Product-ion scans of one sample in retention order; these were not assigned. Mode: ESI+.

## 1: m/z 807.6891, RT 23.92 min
# >40%
373.286; 527.352; 653.565
# 10-40%
210.948; 339.380; 357.399; 509.538; 528.496; 733.647; 789.714
# <10%
213.076; 338.756; 374.355; 734.881

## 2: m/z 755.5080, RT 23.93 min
# >40%
177.159; 309.170; 341.369; 353.376; 385.327; 503.363; 667.610; 711.699
# 10-40%
221.242; 265.254; 397.316; 491.550; 504.334; 623.516

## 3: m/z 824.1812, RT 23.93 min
# >40%
671.789; 805.600
# 10-40%
523.603; 537.326; 547.418; 549.563; 551.654; 646.069; 669.876; 763.694; 789.765; 804.749; 807.850; 821.789

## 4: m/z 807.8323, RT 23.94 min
# >40%
373.343; 527.447; 653.572; 733.596
# 10-40%
211.097; 339.394; 374.394; 435.439; 509.423; 528.397; 654.525; 734.707; 789.669; 790.605

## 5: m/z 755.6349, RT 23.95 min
# >40%
385.360; 503.355
# 10-40%
177.135; 221.245; 265.267; 309.263; 353.354; 397.339; 491.460; 504.295; 623.416; 667.579; 711.576; 712.589

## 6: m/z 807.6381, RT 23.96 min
# >40%
357.356; 373.310; 527.546; 653.584; 733.631
# 10-40%
211.096; 337.402; 339.375; 453.452; 509.397; 528.574; 734.451; 789.676
# <10%
654.446

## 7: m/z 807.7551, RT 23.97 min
# >40%
357.332; 373.350; 527.605; 653.563; 733.706
# 10-40%
211.081; 337.388; 339.342; 509.489; 526.910; 528.555; 654.752; 789.761
# <10%
734.665

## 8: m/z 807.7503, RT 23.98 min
# >40%
373.330; 527.457; 653.590; 733.583
# 10-40%
211.011; 337.385; 374.378; 435.359; 509.321; 528.523; 654.676; 734.705; 789.660; 790.699

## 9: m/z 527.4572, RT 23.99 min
# >40%
155.026; 173.184; 453.410
# 10-40%
247.047; 435.433; 454.393; 509.458
# <10%
113.013; 173.876; 183.157; 229.228; 248.271; 249.242; 373.366

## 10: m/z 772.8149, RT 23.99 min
# >40%
755.530
# 10-40%
753.633; 756.620
# <10%
177.164; 265.244; 309.181; 341.311; 385.351; 503.432; 757.628

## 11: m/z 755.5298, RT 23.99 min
# >40%
341.350; 385.283; 503.394; 667.661
# 10-40%
177.183; 221.188; 265.272; 309.183; 353.233; 386.325; 397.377; 441.275; 504.431; 711.602

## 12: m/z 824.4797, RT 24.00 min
# >40%
547.456; 551.504; 671.801
# 10-40%
457.463; 549.591; 669.717; 805.619; 807.674
# <10%
269.077; 523.555; 545.426; 670.839; 804.597; 822.604

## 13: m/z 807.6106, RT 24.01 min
# >40%
373.369; 527.339; 653.469; 733.652
# 10-40%
211.203; 337.378; 339.232; 355.225; 357.396; 509.563; 528.449; 654.544; 734.647; 789.830

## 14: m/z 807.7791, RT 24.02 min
# >40%
357.280; 373.341; 527.532; 653.624; 733.633
# 10-40%
211.095; 337.397; 509.328; 528.515; 654.611; 734.726; 789.663; 790.681
# <10%
453.394

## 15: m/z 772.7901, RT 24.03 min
# >40%
755.582; 756.571
# 10-40%
753.582; 754.802
# <10%
177.180; 265.200; 309.296; 341.352; 385.288; 503.320; 757.680

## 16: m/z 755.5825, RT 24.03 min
# >40%
177.129; 341.415; 385.203; 503.379; 711.649
# 10-40%
221.199; 265.213; 309.225; 353.205; 383.301; 397.342; 504.387; 665.434; 667.674

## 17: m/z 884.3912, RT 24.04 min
# >40%
591.464
# 10-40%
592.489; 865.850; 866.773
# <10%
247.029; 865.173

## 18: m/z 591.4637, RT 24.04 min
# >40%
173.153; 247.100
# 10-40%
401.492
# <10%
155.045; 229.081; 343.397; 385.212; 419.517; 439.353; 441.312; 479.444; 517.408; 535.520

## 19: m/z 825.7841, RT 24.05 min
# >40%
547.473; 549.460; 671.777; 823.736
# 10-40%
269.057; 546.862; 548.571; 550.492; 551.636; 669.703; 670.809; 672.772; 673.810; 807.695

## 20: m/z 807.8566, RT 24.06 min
# >40%
357.316; 373.301; 527.427; 653.560; 733.713
# 10-40%
211.075; 337.411; 339.376; 374.445; 509.478; 528.452; 654.649; 734.778; 789.685

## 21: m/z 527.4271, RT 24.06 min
# >40%
173.097; 453.328
# 10-40%
155.112; 247.145; 373.306; 374.304; 435.512; 454.524; 509.503
# <10%
137.040; 355.656; 436.309; 510.391

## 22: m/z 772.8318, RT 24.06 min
# >40%
753.621; 755.699
# 10-40%
754.619; 756.650
# <10%
177.201; 265.270; 309.365; 341.319; 353.311; 385.312; 397.333; 503.498; 757.687

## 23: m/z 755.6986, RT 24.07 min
# >40%
309.259; 385.335; 503.462
# 10-40%
177.112; 221.253; 265.134; 339.300; 341.372; 353.294; 383.403; 397.335; 665.670; 667.604; 711.546

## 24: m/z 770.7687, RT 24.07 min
# >40%
753.527; 754.650; 755.701
# <10%
221.234; 265.210; 309.256; 339.304; 353.180; 383.271; 385.328; 503.448

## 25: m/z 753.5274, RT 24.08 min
# >40%
339.196; 383.373; 503.455; 709.478
# 10-40%
177.165; 221.154; 265.252; 309.268; 353.236; 397.350; 441.400; 504.473; 665.705; 666.669

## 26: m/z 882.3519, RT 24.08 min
# >40%
591.447; 725.652
# 10-40%
247.114; 374.366; 580.682; 724.687; 805.740; 806.850; 861.903; 863.495; 864.943; 865.874
# <10%
528.442; 726.877

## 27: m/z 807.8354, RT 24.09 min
# >40%
357.404; 373.299; 527.387; 653.559; 733.639
# 10-40%
211.107; 337.400; 339.316; 374.384; 509.488; 528.539; 654.478; 734.745; 789.739

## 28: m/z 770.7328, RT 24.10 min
# >40%
753.576; 755.672
# 10-40%
754.664
# <10%
265.318; 309.261; 503.552

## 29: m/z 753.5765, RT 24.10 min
# >40%
383.364; 503.443; 665.586
# 10-40%
221.145; 265.084; 309.309; 339.280; 353.248; 397.327; 441.299; 504.463; 621.499; 647.451; 709.438

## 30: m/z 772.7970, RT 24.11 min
# >40%
753.659; 754.659; 755.647
# 10-40%
756.596
# <10%
177.098; 265.311; 309.229; 339.273; 353.363; 385.366; 503.399; 757.622

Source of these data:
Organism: Natrarchaeobius haloalkaliphilus
MS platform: LTQ XL
Study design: Intact polar lipids of halo(alkali)philic archaea from hypersaline lakes were profiled, one run per strain. The design is a survey of lipid composition across species, with no experimental treatment.
Material: archaeal biomass lipid extract
Setting: hypersaline lake isolate
Study: Lipidome of archaea From Hypersaline Lakes2
MassIVE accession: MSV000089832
